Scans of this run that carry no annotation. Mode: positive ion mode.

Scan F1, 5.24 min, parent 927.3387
[117.0699] 18
[157.0993] 17
[221.1275] 26
[225.1225] 30
[305.1843] 15
[417.1847] 15
[418.1962] 15
[447.2068] 24
[454.9431] 19
[507.2443] 20
[567.2585] 32
[747.3212] 20
[923.0093] 100
[924.0151] 29

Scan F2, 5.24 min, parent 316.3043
[96.9948] 12
[105.0318] 64
[106.0343] 28
[139.1120] 14
[149.0587] 95
[163.0722] 100
[165.0898] 14
[174.0722] 12
[177.0910] 12
[262.1932] 13
[279.2308] 17
[280.2245] 12
[281.2058] 29
[298.1933] 16

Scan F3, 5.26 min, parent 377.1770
[97.9679] 14
[105.0319] 25
[105.0682] 13
[109.0997] 16
[121.1052] 15
[153.1239] 13
[177.0893] 100
[178.0912] 24
[178.9987] 12
[195.0937] 13
[201.1059] 17
[227.0889] 13
[255.1529] 16
[265.1180] 13

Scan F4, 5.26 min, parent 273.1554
[105.0661] 27
[111.0427] 80
[119.0833] 19
[129.0529] 100
[137.0910] 18
[139.1097] 27
[147.0568] 17
[183.0976] 52
[194.1102] 23
[201.1093] 83
[202.1163] 22
[211.0540] 20
[234.1781] 18
[257.0677] 28

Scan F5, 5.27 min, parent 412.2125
[105.0317] 12
[123.0422] 4
[177.0894] 100
[178.0904] 12
[195.0991] 3
[201.1102] 8
[273.1663] 12
[377.1927] 6

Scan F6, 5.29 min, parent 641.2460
[93.0698] 45
[105.0688] 59
[107.0830] 42
[117.0677] 53
[119.0825] 62
[129.0677] 70
[158.1044] 44
[171.1103] 59
[199.1465] 100
[200.1517] 86
[251.1003] 47
[257.0071] 42
[315.1144] 59
[359.2517] 45

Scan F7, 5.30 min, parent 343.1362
[97.9798] 7
[105.0318] 29
[106.0340] 13
[127.1102] 10
[149.0939] 7
[163.0733] 100
[164.0777] 6
[165.0804] 6
[187.1681] 7
[219.1040] 6
[271.0720] 6
[272.0581] 7
[298.1693] 6
[305.0923] 7

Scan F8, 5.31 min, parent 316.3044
[88.0728] 3
[105.0322] 15
[106.0363] 5
[106.0832] 22
[109.1025] 3
[149.0574] 100
[150.0603] 10
[177.0888] 7
[253.0130] 3
[255.2269] 12
[279.2261] 6
[299.3101] 4

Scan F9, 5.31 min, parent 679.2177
[107.0439] 4
[109.0651] 5
[119.0486] 5
[149.0550] 4
[209.1318] 4
[255.2220] 5
[337.1010] 35
[338.1078] 13
[365.1333] 100
[366.1376] 18
[367.1417] 7
[441.1440] 4
[532.1985] 5
[629.4282] 5

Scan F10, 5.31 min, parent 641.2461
[115.0501] 56
[117.0698] 95
[158.0613] 56
[331.1893] 100
[340.0649] 81
[356.9979] 60
[413.0518] 70
[499.9897] 56
[502.1481] 67
[521.2567] 58
[581.2675] 91
[609.3840] 67
[624.3833] 72
[625.0464] 60

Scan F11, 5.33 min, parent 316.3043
[103.0764] 3
[105.0319] 27
[106.0327] 5
[106.0808] 6
[117.0655] 3
[123.1110] 3
[149.0586] 100
[150.0600] 18
[163.0739] 3
[177.0902] 8
[189.1589] 3
[220.0997] 3
[255.2215] 5

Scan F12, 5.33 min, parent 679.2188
[105.0675] 4
[201.1390] 4
[297.0852] 4
[305.1790] 4
[306.1313] 4
[329.1742] 4
[337.1012] 40
[338.1057] 10
[365.1331] 100
[365.2302] 5
[366.1351] 16
[367.1346] 9
[382.1357] 4
[650.6280] 4

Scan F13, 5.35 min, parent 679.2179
[337.1031] 52
[338.1053] 10
[365.1345] 100
[365.2318] 5
[366.1366] 34
[367.1402] 5

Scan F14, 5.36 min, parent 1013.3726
[119.0811] 87
[145.0999] 58
[161.0876] 63
[171.0843] 58
[207.1155] 73
[218.1058] 94
[219.1161] 63
[291.1696] 73
[391.2232] 62
[519.8778] 58
[653.2843] 100
[713.3144] 67
[893.3849] 90
[1011.4100] 63

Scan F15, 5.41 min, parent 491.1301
[105.0316] 22
[149.0582] 20
[178.9981] 4
[197.0076] 3
[249.0421] 4
[267.0507] 7
[334.0939] 100
[335.0972] 15
[336.0900] 5
[345.0641] 3
[371.0783] 9
[389.0873] 5
[475.1042] 13

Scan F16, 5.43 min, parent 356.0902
[105.0314] 12
[113.0226] 7
[141.0699] 8
[149.0579] 100
[161.1306] 7
[163.0721] 8
[203.0583] 7
[267.0607] 9
[296.2910] 8
[312.0984] 7
[321.2759] 8
[336.1294] 8
[343.1570] 8
[353.6589] 7

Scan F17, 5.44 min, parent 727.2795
[117.0690] 30
[129.0667] 42
[155.0845] 30
[225.1604] 33
[226.1680] 32
[337.1029] 49
[338.1019] 49
[367.1756] 31
[411.2326] 51
[412.2318] 38
[415.2124] 35
[434.0723] 100
[646.3280] 33
[725.2682] 30

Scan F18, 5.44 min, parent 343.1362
[105.0313] 72
[105.0681] 10
[106.0331] 9
[110.1057] 7
[149.0613] 8
[150.9885] 9
[155.0537] 7
[163.0723] 100
[164.0759] 29
[165.0813] 7
[284.0385] 9
[287.1228] 8
[340.2505] 18
[341.2444] 12

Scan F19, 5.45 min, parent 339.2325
[337.1023] 100

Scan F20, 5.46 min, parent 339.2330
[337.1018] 100
[337.1951] 4

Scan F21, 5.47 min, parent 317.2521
[97.0981] 4
[105.0314] 43
[106.0338] 9
[111.1178] 6
[137.0957] 4
[144.1158] 4
[149.0582] 100
[150.0620] 26
[177.0905] 6
[179.1378] 5
[182.1190] 4
[204.0510] 4
[263.2385] 6
[275.1461] 6

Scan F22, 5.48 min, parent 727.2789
[117.0687] 40
[133.1004] 42
[149.0657] 40
[183.1145] 60
[197.0128] 39
[204.1448] 39
[225.1616] 57
[226.1671] 49
[287.1904] 61
[337.0990] 100
[350.6592] 42
[428.2531] 46
[434.0808] 45
[724.3981] 46

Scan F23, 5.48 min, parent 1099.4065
[187.1138] 57
[199.1113] 85
[207.1140] 57
[299.1842] 70
[357.2139] 68
[417.2324] 60
[477.2659] 66
[478.2513] 68
[739.3345] 91
[799.3465] 100
[859.3708] 94
[1039.4421] 58
[1095.5009] 68
[1096.5157] 79

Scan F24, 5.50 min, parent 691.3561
[111.0420] 39
[129.0527] 13
[201.1095] 38
[202.1124] 14
[273.1687] 100
[274.1699] 21
[401.2132] 67
[402.2202] 19
[473.2715] 34
[474.2756] 11
[601.3207] 56
[602.3235] 19
[673.3763] 76
[674.3819] 26

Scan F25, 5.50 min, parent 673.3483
[105.0335] 32
[111.0416] 66
[147.0777] 23
[149.0566] 32
[163.0730] 25
[201.1075] 42
[215.0966] 25
[227.1248] 23
[255.1535] 44
[273.1661] 100
[274.1696] 31
[337.0966] 31
[576.7919] 26
[601.3255] 30

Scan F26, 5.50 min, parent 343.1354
[105.0305] 55
[106.0384] 5
[128.0795] 5
[163.0729] 100
[164.0752] 18
[169.1136] 6
[201.1070] 14
[221.1186] 6
[245.0940] 6
[253.9817] 7
[324.2225] 6
[327.2487] 6
[332.1606] 7
[341.1525] 6

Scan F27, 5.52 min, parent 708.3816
[111.0430] 49
[201.1100] 82
[273.1656] 89
[365.1326] 100
[366.1385] 22
[401.2168] 29
[402.2180] 26
[473.2698] 38
[601.3167] 27
[673.3773] 93
[674.3801] 47
[675.3721] 20
[691.3984] 24
[692.3936] 19

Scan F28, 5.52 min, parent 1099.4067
[193.1005] 78
[195.1228] 74
[225.1280] 58
[478.2741] 75
[739.3196] 100
[799.3420] 97
[800.3461] 65
[859.3761] 94
[860.3627] 62
[919.3793] 91
[979.4104] 95
[980.4112] 57
[1095.5100] 54
[1096.5095] 63

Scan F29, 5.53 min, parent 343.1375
[105.0317] 43
[106.0370] 14
[111.0424] 6
[123.0360] 5
[125.0944] 5
[135.0687] 5
[135.1172] 6
[163.0728] 100
[164.0761] 9
[167.1389] 6
[193.1292] 6
[314.1916] 5
[325.2113] 5
[327.2496] 9

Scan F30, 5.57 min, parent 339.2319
[163.0705] 6
[305.1028] 5
[337.1030] 100
[337.2282] 5

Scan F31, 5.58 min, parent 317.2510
[105.0324] 34
[111.0770] 11
[123.1155] 8
[137.1321] 15
[149.0587] 100
[150.0620] 16
[155.1400] 10
[167.1416] 9
[175.1475] 9
[177.0850] 10
[189.1579] 8
[235.2400] 8
[253.2506] 14
[281.2451] 17

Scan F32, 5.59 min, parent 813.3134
[105.0661] 55
[117.0662] 88
[121.1009] 62
[129.0669] 65
[153.0673] 64
[155.0822] 55
[183.1158] 68
[195.1149] 55
[209.1287] 67
[245.1501] 67
[251.1778] 100
[733.3627] 61
[734.3532] 58
[809.4103] 99

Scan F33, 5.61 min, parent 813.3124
[145.0976] 49
[159.1154] 59
[170.1053] 55
[183.1104] 52
[195.1177] 63
[251.1790] 100
[311.1974] 44
[355.2309] 40
[371.2162] 40
[453.2257] 67
[454.2316] 44
[526.2026] 40
[693.2857] 74
[793.4295] 40

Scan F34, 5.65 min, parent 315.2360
[96.0957] 6
[105.0317] 25
[141.1281] 7
[149.0584] 100
[150.0623] 25
[157.0845] 6
[177.0966] 6
[205.1516] 7
[217.0810] 6
[253.2281] 7
[279.2252] 10
[283.1045] 6
[285.0312] 6
[313.1604] 9

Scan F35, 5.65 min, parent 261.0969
[93.0659] 87
[105.0315] 83
[111.0444] 96
[139.1167] 83
[143.1056] 91
[146.0699] 91
[150.1006] 87
[203.1829] 100
[205.1573] 83
[208.1468] 91
[217.0986] 87
[259.1630] 100

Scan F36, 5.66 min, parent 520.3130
[104.1035] 25
[105.0309] 39
[106.0343] 15
[117.0894] 54
[127.0039] 16
[163.0734] 100
[164.0776] 32
[184.0712] 21
[221.1147] 52
[223.1171] 16
[369.1316] 19
[427.1698] 19
[498.4927] 32
[507.4957] 36

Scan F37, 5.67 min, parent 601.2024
[135.0825] 11
[213.1416] 11
[227.1294] 13
[243.0905] 18
[261.1133] 19
[337.0984] 10
[359.1801] 10
[365.1337] 100
[366.1346] 16
[502.7320] 10
[533.2311] 10
[552.4914] 11
[572.2408] 10
[582.3152] 10

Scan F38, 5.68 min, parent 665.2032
[157.0829] 7
[177.1229] 8
[213.1241] 7
[229.1608] 7
[311.0664] 8
[337.1006] 71
[338.1124] 11
[340.1103] 7
[351.1183] 100
[352.1205] 46
[367.0867] 7
[413.1407] 7
[646.0315] 8
[663.3834] 12

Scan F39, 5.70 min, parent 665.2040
[91.0525] 5
[160.9873] 5
[163.0695] 8
[337.1000] 91
[338.1037] 24
[339.1156] 6
[351.1186] 100
[352.1213] 38
[353.1233] 8
[360.2000] 5
[407.6792] 5
[647.8572] 6
[663.3462] 8
[663.4010] 6

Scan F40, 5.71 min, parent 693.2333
[163.0720] 8
[165.0762] 7
[337.1015] 8
[351.1170] 69
[351.2550] 8
[352.1227] 25
[364.9529] 7
[365.1327] 100
[366.1370] 34
[366.1922] 9
[367.1443] 8
[371.2200] 7
[383.1781] 7
[419.2247] 7

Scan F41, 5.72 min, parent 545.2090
[272.2188] 100
[273.2231] 25
[274.2268] 4
[337.1034] 4

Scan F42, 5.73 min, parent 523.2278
[101.0579] 11
[105.0313] 34
[111.0423] 13
[123.0408] 8
[177.0891] 100
[178.0924] 8
[201.1096] 51
[202.1120] 13
[329.1551] 9
[377.1932] 47
[378.1897] 9
[401.2124] 18
[505.2368] 8
[507.4999] 9

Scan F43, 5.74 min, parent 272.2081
[90.0533] 66
[95.0851] 12
[109.0995] 36
[110.1017] 6
[123.1152] 16
[148.9871] 3
[165.1610] 8
[183.1722] 100
[184.1759] 13
[225.0472] 3
[254.2090] 14
[255.2076] 3
[262.1450] 3

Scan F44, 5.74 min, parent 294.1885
[109.0984] 75
[123.0802] 50
[128.1425] 46
[135.0802] 50
[146.0604] 56
[147.1171] 46
[173.1370] 46
[177.1257] 60
[193.1309] 54
[203.1206] 50
[219.1688] 50
[275.1559] 52
[277.2154] 46
[279.2341] 100

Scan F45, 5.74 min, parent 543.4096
[177.0880] 6
[182.0761] 3
[201.1139] 9
[272.2199] 100
[273.2229] 22
[274.2255] 3
[321.9355] 4
[337.1065] 5
[351.2141] 3
[377.1920] 7
[378.1923] 4
[498.4797] 4
[540.4080] 3
[541.3046] 6

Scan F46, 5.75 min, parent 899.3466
[91.0529] 55
[117.0667] 61
[147.1123] 55
[169.0991] 54
[199.1447] 58
[208.1182] 58
[277.1912] 55
[316.1806] 72
[518.2756] 51
[539.2641] 86
[599.2783] 100
[624.2791] 63
[719.3154] 46
[819.4013] 49

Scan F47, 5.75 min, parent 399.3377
[272.2123] 4
[296.2932] 100
[297.2970] 27
[310.1625] 4

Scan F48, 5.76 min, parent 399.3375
[159.0804] 3
[163.0702] 5
[199.1114] 3
[243.1526] 3
[296.2932] 100
[297.2965] 25
[298.2974] 5
[347.2054] 4

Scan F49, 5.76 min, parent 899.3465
[117.0705] 53
[143.0872] 74
[145.0985] 55
[171.1130] 51
[179.0825] 60
[187.1050] 49
[221.1290] 51
[339.2458] 51
[539.2639] 70
[597.3319] 58
[599.2773] 100
[599.3210] 58
[659.3008] 66
[719.3199] 62

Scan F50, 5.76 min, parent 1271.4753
[207.1156] 45
[851.3823] 60
[911.4026] 51
[912.3984] 51
[1031.4447] 61
[1032.4437] 79
[1091.4436] 55
[1091.4796] 65
[1092.4709] 41
[1151.5031] 83
[1152.4777] 82
[1211.5076] 100
[1212.5176] 71
[1268.5588] 41

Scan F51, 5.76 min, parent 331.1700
[105.0317] 25
[143.9488] 4
[145.0961] 5
[149.0574] 100
[150.0598] 18
[153.1436] 5
[201.0828] 5
[207.1270] 4
[213.1098] 4
[223.0831] 4
[259.1663] 5
[269.2747] 5
[295.2243] 5
[315.1758] 5

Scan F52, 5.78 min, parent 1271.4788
[169.0963] 27
[217.0987] 25
[227.1399] 37
[591.3152] 30
[1031.4526] 43
[1091.4653] 38
[1092.4670] 44
[1151.4927] 100
[1152.4917] 40
[1211.5060] 66
[1212.5125] 34
[1214.5100] 35
[1267.5696] 34
[1268.5938] 41

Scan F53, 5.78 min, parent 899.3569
[129.0689] 52
[146.1085] 52
[167.0850] 64
[173.0037] 50
[181.1009] 100
[208.1311] 61
[291.2070] 57
[370.4008] 70
[435.2553] 73
[449.3416] 52
[479.2282] 100
[556.2553] 52
[663.4095] 73
[778.9526] 61

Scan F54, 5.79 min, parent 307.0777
[105.0333] 13
[109.1012] 8
[153.0891] 19
[163.0728] 31
[165.0901] 29
[171.0985] 25
[179.1044] 9
[227.9436] 8
[245.1877] 11
[263.1968] 9
[273.1822] 9
[291.1924] 100
[292.1987] 15
[305.1339] 10

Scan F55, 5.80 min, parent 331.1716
[95.0500] 4
[105.0311] 29
[107.0399] 4
[115.0513] 5
[129.9878] 4
[139.0745] 4
[149.0581] 100
[150.0617] 10
[195.0670] 4
[269.1474] 4
[279.2374] 6
[285.0649] 5
[289.1529] 9
[298.1728] 4

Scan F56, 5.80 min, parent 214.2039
[105.0318] 100
[105.0743] 49
[106.0343] 42
[141.0888] 49
[150.0606] 51
[160.9893] 51
[161.1306] 42
[179.0001] 40

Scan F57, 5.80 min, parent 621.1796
[179.0014] 7
[227.1249] 6
[244.0929] 7
[271.1309] 6
[293.2072] 15
[295.0227] 6
[337.1019] 100
[338.1056] 30
[413.7231] 7
[458.1929] 7
[485.1992] 6
[489.2454] 6
[601.3765] 8
[601.5082] 7

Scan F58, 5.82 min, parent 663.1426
[149.0555] 4
[195.0976] 5
[215.1258] 5
[337.1028] 100
[338.1053] 24
[346.1984] 4
[347.2253] 4
[349.0597] 4
[350.1940] 5
[365.1331] 11
[366.1382] 6
[395.6977] 5
[505.5446] 4
[638.0723] 5

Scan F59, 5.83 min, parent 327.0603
[107.0789] 47
[123.1110] 45
[125.0933] 47
[152.0579] 79
[159.1104] 49
[187.1627] 45
[233.0447] 100
[247.1401] 45
[247.2527] 47
[261.2444] 47
[273.1874] 49
[285.2702] 70
[293.2078] 94
[303.2773] 49

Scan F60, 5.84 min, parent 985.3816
[112.9930] 61
[133.1003] 100
[143.0842] 73
[167.0850] 61
[183.1191] 64
[221.0743] 61
[351.1534] 59
[505.2604] 75
[506.2582] 73
[565.2847] 70
[663.3376] 61
[685.3313] 73
[745.3384] 64
[925.4294] 64

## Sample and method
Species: Homo sapiens
Acquired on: maXis
Study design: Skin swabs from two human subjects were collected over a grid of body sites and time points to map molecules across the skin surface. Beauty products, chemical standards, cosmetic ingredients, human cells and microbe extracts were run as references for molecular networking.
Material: skin swab
Study: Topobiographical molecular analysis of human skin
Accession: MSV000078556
